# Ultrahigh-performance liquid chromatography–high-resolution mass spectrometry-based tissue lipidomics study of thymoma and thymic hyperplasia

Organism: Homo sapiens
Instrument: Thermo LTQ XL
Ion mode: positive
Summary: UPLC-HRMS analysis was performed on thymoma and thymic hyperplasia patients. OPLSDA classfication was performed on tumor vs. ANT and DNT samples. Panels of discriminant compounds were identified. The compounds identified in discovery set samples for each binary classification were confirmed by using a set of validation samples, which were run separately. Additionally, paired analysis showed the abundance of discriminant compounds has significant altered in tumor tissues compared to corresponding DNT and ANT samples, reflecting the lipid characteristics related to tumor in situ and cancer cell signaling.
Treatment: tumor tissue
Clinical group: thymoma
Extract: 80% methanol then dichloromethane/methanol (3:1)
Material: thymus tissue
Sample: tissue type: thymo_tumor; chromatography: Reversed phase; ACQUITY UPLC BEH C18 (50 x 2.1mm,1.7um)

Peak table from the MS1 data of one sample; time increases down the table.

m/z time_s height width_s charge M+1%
789.800 713 1.8e4 14 - -
655.538 714 1.7e4 18 1 57
788.982 714 1.4e4 12 2 156
789.642 715 1.3e5 7 - -
788.693 715 8.0e4 8 1 41
810.594 715 7.4e4 35 1 60
788.726 715 4.7e4 17 1 51
788.496 715 3.7e4 11 - -
762.569 715 2.7e4 5 - -
788.315 715 1.5e4 18 1 52
799.607 715 1.5e4 20 - -
788.680 716 1.0e5 32 - -
788.552 716 9.0e4 25 - -
814.593 716 3.0e4 19 1 43
789.472 716 1.7e4 22 - -
788.568 717 1.2e5 7 - -
789.658 717 9.7e4 15 1 24
799.655 717 2.7e4 11 1 53
788.386 717 1.7e4 13 1 61
788.299 717 1.5e4 30 1 54
790.746 717 1.4e4 14 - -
838.628 717 1.2e5 19 - -
797.603 717 2.7e4 11 - -
788.765 717 2.4e4 9 - -
198.678 717 1.4e4 5 - -
771.572 718 1.0e5 18 1 21
788.681 718 6.7e4 8 - -
196.789 718 3.1e4 9 - -
904.581 718 2.3e4 43 - -
787.615 719 2.2e4 19 - -
121.122 720 1.4e5 54 - -
970.714 720 2.2e4 16 1 51
619.583 720 1.8e4 27 - -
791.644 721 1.7e4 6 - -
593.567 722 5.5e4 19 - -
734.604 723 9.7e4 21 1 40
618.580 723 4.7e4 22 - -
788.463 723 2.1e4 6 - -
787.603 724 3.1e4 26 - -
788.536 724 2.7e4 8 - -
